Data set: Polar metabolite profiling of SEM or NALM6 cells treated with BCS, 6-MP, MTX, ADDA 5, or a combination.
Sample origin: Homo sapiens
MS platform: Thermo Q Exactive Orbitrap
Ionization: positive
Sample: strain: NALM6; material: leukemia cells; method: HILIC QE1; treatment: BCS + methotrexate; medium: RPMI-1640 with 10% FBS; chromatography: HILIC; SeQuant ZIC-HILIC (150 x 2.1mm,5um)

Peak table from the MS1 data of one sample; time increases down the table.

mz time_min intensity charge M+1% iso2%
706.015 10.32 2.5e5 - - -
353.093 10.32 1.6e5 - - -
618.198 10.32 9.0e4 - - -
272.076 10.32 7.2e4 - - -
160.097 10.32 7.0e4 - - -
156.138 10.32 6.7e4 - - -
200.066 10.32 5.4e4 - - -
255.100 10.32 5.2e4 - - -
391.043 10.35 2.4e5 - - -
221.014 10.35 1.1e5 - - -
375.075 10.35 9.9e4 - - -
359.069 10.35 8.7e4 - - -
420.318 10.35 6.4e4 - - -
680.479 10.35 5.6e4 - - -
118.065 10.35 5.0e4 - - -
198.185 10.35 4.9e4 - - -
786.599 10.35 4.6e4 - - -
194.084 10.35 4.1e4 - - -
215.006 10.37 1.3e5 - - -
102.091 10.37 8.4e4 - - -
367.005 10.37 5.5e4 - - -
334.087 10.37 4.9e4 - - -
274.055 10.37 4.9e4 - - -
268.967 10.37 4.8e4 - - -
205.060 10.37 4.4e4 - - -
247.056 10.40 3.7e5 - - -
251.087 10.40 1.7e5 - - -
110.071 10.40 1.1e5 - - -
156.029 10.40 1.1e5 - - -
139.086 10.40 7.8e4 - - -
243.073 10.40 7.8e4 - - -
356.167 10.40 7.5e4 - - -
116.107 10.40 7.0e4 - - -
128.070 10.40 5.9e4 - - -
502.243 10.40 5.0e4 - - -
143.081 10.40 4.6e4 - - -
123.091 10.40 4.2e4 - - -
130.159 10.40 4.2e4 - - -
164.128 10.40 3.8e4 - - -
118.122 10.40 3.6e4 - - -
365.069 10.43 2.0e5 - - -
95.060 10.43 8.6e4 - - -
307.065 10.43 8.1e4 - - -
90.091 10.43 6.6e4 - - -
158.165 10.43 6.0e4 - - -
365.026 10.43 5.3e4 - - -
189.196 10.43 4.7e4 - - -
185.165 10.43 4.6e4 - - -
212.164 10.43 4.6e4 - - -
286.248 10.43 4.5e4 - - -
483.084 10.43 4.4e4 - - -
396.998 10.43 4.0e4 - - -
277.103 10.46 5.6e5 1 15 -
470.080 10.46 1.5e5 - - -
360.113 10.46 1.4e5 - - -
370.097 10.46 1.3e5 - - -
470.114 10.46 7.4e4 - - -
436.222 10.46 7.2e4 - - -
706.081 10.46 6.4e4 - - -
452.246 10.46 6.0e4 - - -
204.050 10.46 5.1e4 - - -
330.029 10.46 4.5e4 - - -
348.092 10.46 4.0e4 - - -
313.143 10.46 3.8e4 - - -
243.143 10.48 9.5e4 - - -
569.009 10.48 7.6e4 - - -
143.039 10.48 5.9e4 - - -
163.111 10.48 4.5e4 - - -
313.118 10.48 4.4e4 - - -
495.109 10.48 4.3e4 - - -
115.086 10.48 4.2e4 - - -
286.097 10.48 3.7e4 - - -
133.079 10.48 3.7e4 - - -
128.107 10.48 3.6e4 - - -
124.082 10.51 5.0e5 - - -
181.008 10.51 4.0e5 - - -
124.083 10.51 3.5e5 - - -
290.145 10.51 1.1e5 - - -
415.008 10.51 7.8e4 - - -
363.053 10.51 7.1e4 - - -
196.982 10.51 6.3e4 - - -
314.107 10.51 6.2e4 - - -
163.071 10.51 5.7e4 - - -
446.034 10.51 5.5e4 - - -
234.077 10.51 5.4e4 - - -
133.060 10.51 5.1e4 - - -
305.097 10.51 4.8e4 - - -
150.018 10.51 4.3e4 - - -
170.081 10.51 4.1e4 - - -
221.055 10.51 4.1e4 - - -
618.073 10.54 7.3e4 - - -
379.098 10.54 5.5e4 - - -
275.087 10.54 4.6e4 - - -
278.120 10.54 4.5e4 - - -
342.081 10.54 4.2e4 - - -
254.121 10.54 4.1e4 - - -
178.159 10.54 3.9e4 - - -
420.115 10.54 3.8e4 - - -
229.045 10.56 3.1e5 - - -
242.641 10.56 2.9e5 - - -
451.119 10.56 1.8e5 - - -
351.103 10.56 1.4e5 - - -
441.079 10.56 1.2e5 - - -
206.113 10.56 9.5e4 - - -
428.384 10.56 8.4e4 - - -
513.119 10.56 7.0e4 - - -
251.027 10.56 6.9e4 - - -
112.095 10.56 5.4e4 - - -
183.040 10.56 4.9e4 - - -
449.103 10.56 3.5e4 - - -
267.118 10.56 3.5e4 - - -
230.027 10.59 2.4e5 - - -
461.358 10.59 1.4e5 - - -
189.050 10.59 1.1e5 - - -
484.276 10.59 9.7e4 - - -
482.996 10.59 9.2e4 - - -
410.092 10.59 7.7e4 - - -
425.084 10.59 7.3e4 - - -
329.045 10.59 7.1e4 - - -
162.039 10.59 5.0e4 - - -
404.025 10.59 4.8e4 - - -
182.077 10.59 3.7e4 - - -
347.072 10.62 2.2e5 - - -
177.087 10.65 4.4e4 - - -
246.001 10.67 7.6e4 - - -
434.092 10.67 7.2e4 - - -
346.087 10.70 9.2e4 - - -
706.224 10.70 4.5e4 - - -
124.099 10.73 4.1e4 - - -
125.084 10.76 7.7e5 - - -
260.040 10.76 1.3e5 - - -
268.066 10.76 7.9e4 - - -
99.055 10.76 5.4e4 - - -
165.029 10.76 4.1e4 - - -
208.045 10.78 3.1e5 - - -
174.997 10.78 2.2e5 - - -
216.050 10.78 2.0e5 - - -
446.093 10.78 1.7e5 - - -
377.082 10.78 1.4e5 - - -
443.095 10.78 1.0e5 - - -
444.078 10.78 1.0e5 - - -
617.822 10.78 9.0e4 - - -
386.080 10.78 8.5e4 - - -
193.008 10.78 8.2e4 - - -
469.129 10.78 8.2e4 - - -
706.081 10.78 8.0e4 - - -
289.066 10.78 7.3e4 - - -
445.038 10.78 7.2e4 - - -
320.108 10.78 5.8e4 - - -
437.091 10.78 5.8e4 - - -
448.050 10.78 5.7e4 - - -
445.098 10.78 5.4e4 - - -
195.135 10.78 5.2e4 - - -
249.071 10.78 5.0e4 - - -
363.067 10.78 3.8e4 - - -
120.055 10.78 3.6e4 - - -
212.066 10.78 3.1e4 - - -
238.038 10.81 1.1e5 - - -
451.050 10.81 7.3e4 - - -
474.085 10.81 5.8e4 - - -
473.031 10.81 4.0e4 - - -
344.108 10.84 5.2e5 1 11 -
236.124 10.84 2.9e5 - - -
211.019 10.84 1.6e5 - - -
360.053 10.84 1.1e5 - - -
255.008 10.84 1.0e5 - - -
197.001 10.84 8.4e4 - - -
477.001 10.84 7.8e4 - - -
240.050 10.84 5.1e4 - - -
96.044 10.84 5.0e4 - - -
286.248 10.84 4.1e4 - - -
209.055 10.84 4.0e4 - - -
538.040 10.84 3.7e4 - - -
376.098 10.84 3.5e4 - - -
244.045 10.86 2.3e5 - - -
598.000 10.86 1.9e5 - - -
338.071 10.86 1.8e5 - - -
172.024 10.86 1.5e5 - - -
147.028 10.86 1.4e5 - - -
231.061 10.86 1.3e5 - - -
169.977 10.86 1.2e5 - - -
181.014 10.86 1.0e5 - - -
141.983 10.86 6.4e4 - - -
349.017 10.86 6.1e4 - - -
255.977 10.86 5.9e4 - - -
355.098 10.86 5.8e4 - - -
256.985 10.86 5.1e4 - - -
337.030 10.86 5.1e4 - - -
183.009 10.86 4.6e4 - - -
354.102 10.86 4.3e4 - - -
100.082 10.86 4.3e4 - - -
168.029 10.86 4.1e4 - - -
202.108 10.86 3.9e4 - - -
247.056 10.89 5.5e5 1 10 -
190.034 10.89 4.4e5 - - -
225.071 10.89 3.5e5 - - -
228.975 10.89 3.0e5 - - -
270.001 10.89 2.1e5 - - -
118.079 10.89 2.1e5 - - -
198.017 10.89 1.9e5 - - -
